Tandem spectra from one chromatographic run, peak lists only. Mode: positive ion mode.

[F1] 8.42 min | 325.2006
# mass/charge	RelativeIntensity
125.1243	1
163.0942	4
199.1791	7
205.1609	3
323.1851	2
325.1978	100

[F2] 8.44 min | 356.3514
# mass/charge	RelativeIntensity
109.1053	88
111.1184	70
125.1378	48
181.1621	46
238.2529	72
264.2368	100
284.2841	94
296.3395	63
303.2608	70
338.3285	40

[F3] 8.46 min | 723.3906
# mass/charge	RelativeIntensity
465.2000	3
499.1404	5
522.2586	3
555.2045	9
556.2024	3
611.2658	4
667.3184	12
721.4054	11
721.5302	4
723.3907	100

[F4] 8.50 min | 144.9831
# mass/charge	RelativeIntensity
103.9585	52
121.9706	42
144.9803	100

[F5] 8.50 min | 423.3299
# mass/charge	RelativeIntensity
179.1044	40
180.9854	100
187.1601	44
191.1780	34
193.1660	37
199.1533	34
269.2279	51
327.2605	39
407.3467	35
421.3959	47

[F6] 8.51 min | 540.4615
# mass/charge	RelativeIntensity
128.1093	72
245.2273	54
281.3031	78
284.3081	74
299.3031	67
315.3026	68
497.4138	58
522.4579	100
523.4529	79
525.3927	51

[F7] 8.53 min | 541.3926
# mass/charge	RelativeIntensity
95.0876	58
97.1038	57
156.1102	57
256.2615	85
385.3880	61
522.4133	73
522.4459	65
538.4321	67
539.3813	62
539.4353	100

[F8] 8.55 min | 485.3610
# mass/charge	RelativeIntensity
183.0254	4
206.9696	3
219.1635	4
228.2396	3
323.2881	3
352.0322	5
443.3389	3
465.4358	4
483.3531	11
485.3626	100

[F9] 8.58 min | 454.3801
# mass/charge	RelativeIntensity
111.0852	16
143.1143	15
166.1271	32
196.1268	39
210.1508	21
251.1108	16
264.2639	19
436.3829	90
437.3782	30
454.3850	100

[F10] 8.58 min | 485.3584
# mass/charge	RelativeIntensity
179.0672	10
193.0700	13
209.0848	13
247.1584	13
275.2874	14
289.1230	10
354.2631	11
430.2965	14
451.3838	13
485.3611	100

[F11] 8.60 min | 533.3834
# mass/charge	RelativeIntensity
182.1573	37
185.1696	56
247.1311	50
250.0955	38
276.1669	44
277.2058	100
331.2634	39
530.4781	78
531.3580	44
531.3928	100

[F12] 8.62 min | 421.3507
# mass/charge	RelativeIntensity
109.1002	20
138.1236	13
145.1021	14
161.0905	12
180.9876	13
198.9966	18
217.1492	22
223.1699	12
419.3159	14
421.3526	100

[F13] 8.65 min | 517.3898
# mass/charge	RelativeIntensity
115.0743	9
136.9866	12
215.1238	9
235.1151	12
261.1438	9
353.2901	12
389.2104	8
500.3809	9
515.3367	18
517.3840	100

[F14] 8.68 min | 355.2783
# mass/charge	RelativeIntensity
97.0997	38
112.1255	50
134.0914	36
151.0992	45
228.1852	51
284.2990	38
313.3105	100
353.2365	42
353.2714	68
353.3354	47

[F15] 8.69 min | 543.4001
# mass/charge	RelativeIntensity
159.1006	1
258.1896	2
272.2365	2
331.2668	2
345.2770	1
466.4639	1
540.4220	4
541.3181	1
541.4411	3
543.4004	100

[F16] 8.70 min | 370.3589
# mass/charge	RelativeIntensity
95.0853	93
97.0708	86
158.1139	100
166.0845	92
167.0864	67
215.1349	47
234.0904	71
304.0092	62
317.2776	53
342.3587	61

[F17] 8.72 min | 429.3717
# mass/charge	RelativeIntensity
165.0954	14
173.0980	29
251.1734	12
269.1902	16
289.2148	14
409.3527	31
410.3562	14
412.3335	14
427.3586	50
429.3661	100

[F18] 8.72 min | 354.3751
# mass/charge	RelativeIntensity
197.1708	10
213.1757	15
222.0266	9
241.1963	12
278.2482	11
284.3023	27
297.1974	13
313.3325	15
338.2838	12
354.3790	100

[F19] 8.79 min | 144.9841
# mass/charge	RelativeIntensity
121.9637	100
144.9808	20

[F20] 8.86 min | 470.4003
# mass/charge	RelativeIntensity
171.1179	10
185.1429	14
239.1826	11
383.3562	10
411.3472	31
427.3727	10
429.2833	10
429.3213	37
429.3744	100
430.3742	40

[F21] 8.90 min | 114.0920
# mass/charge	RelativeIntensity
77.2654	4
114.0885	100

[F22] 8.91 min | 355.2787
# mass/charge	RelativeIntensity
116.1054	9
139.1482	12
157.1264	11
227.1299	9
280.2295	8
297.0325	8
313.3429	11
353.1872	12
353.2643	8
355.2796	100

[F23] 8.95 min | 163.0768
# mass/charge	RelativeIntensity
105.0094	63
105.0249	68
105.0376	100

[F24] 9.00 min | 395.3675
# mass/charge	RelativeIntensity
97.0154	34
109.0966	21
159.1151	29
163.1496	39
175.1163	23
215.1488	24
267.1835	37
268.1656	28
337.1113	32
393.3180	100

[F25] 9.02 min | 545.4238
# mass/charge	RelativeIntensity
87.0471	2
105.0709	3
117.0910	4
133.0996	2
233.1879	3
263.1398	2
431.3293	3
542.4240	3
543.3723	2
545.4167	100

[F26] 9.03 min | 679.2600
# mass/charge	RelativeIntensity
233.1763	12
305.1621	12
332.2193	13
337.1002	100
365.1343	81
366.1325	36
411.3486	13
579.3300	12
676.4988	20
677.4440	14

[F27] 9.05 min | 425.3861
# mass/charge	RelativeIntensity
123.1275	17
135.1062	19
139.1132	19
180.9353	20
180.9913	100
237.0602	18
289.2391	17
293.1202	26
365.2813	18
425.3821	24

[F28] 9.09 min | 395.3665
# mass/charge	RelativeIntensity
97.1070	55
111.1123	69
111.1254	53
133.0990	87
149.1417	57
159.1178	100
165.0712	47
165.1684	47
173.1323	69
283.1618	47

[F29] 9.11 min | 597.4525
# mass/charge	RelativeIntensity
125.0961	22
167.1019	25
183.1081	20
195.0953	21
295.1970	28
317.1659	18
319.2168	17
411.3636	25
595.4792	18
597.4558	100

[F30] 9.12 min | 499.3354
# mass/charge	RelativeIntensity
164.1520	18
215.1664	22
227.1638	17
243.1175	12
259.0935	12
321.2277	13
326.3123	14
479.4077	14
497.4156	12
499.3372	100

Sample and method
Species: Homo sapiens
Mass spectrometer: maXis
Study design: Skin swabs from human donor bodies decomposing outdoors at three facilities across seasons were profiled by untargeted LC-MS/MS. The study links metabolite changes during decomposition with microbial communities and aims to support postmortem interval prediction.
Preparation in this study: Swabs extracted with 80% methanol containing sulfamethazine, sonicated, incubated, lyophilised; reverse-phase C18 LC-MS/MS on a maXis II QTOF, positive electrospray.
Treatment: decomposition of donor body outdoors
Extract: 80% methanol
Clinical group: deceased
Method: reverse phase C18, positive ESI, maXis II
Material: skin swab
Study: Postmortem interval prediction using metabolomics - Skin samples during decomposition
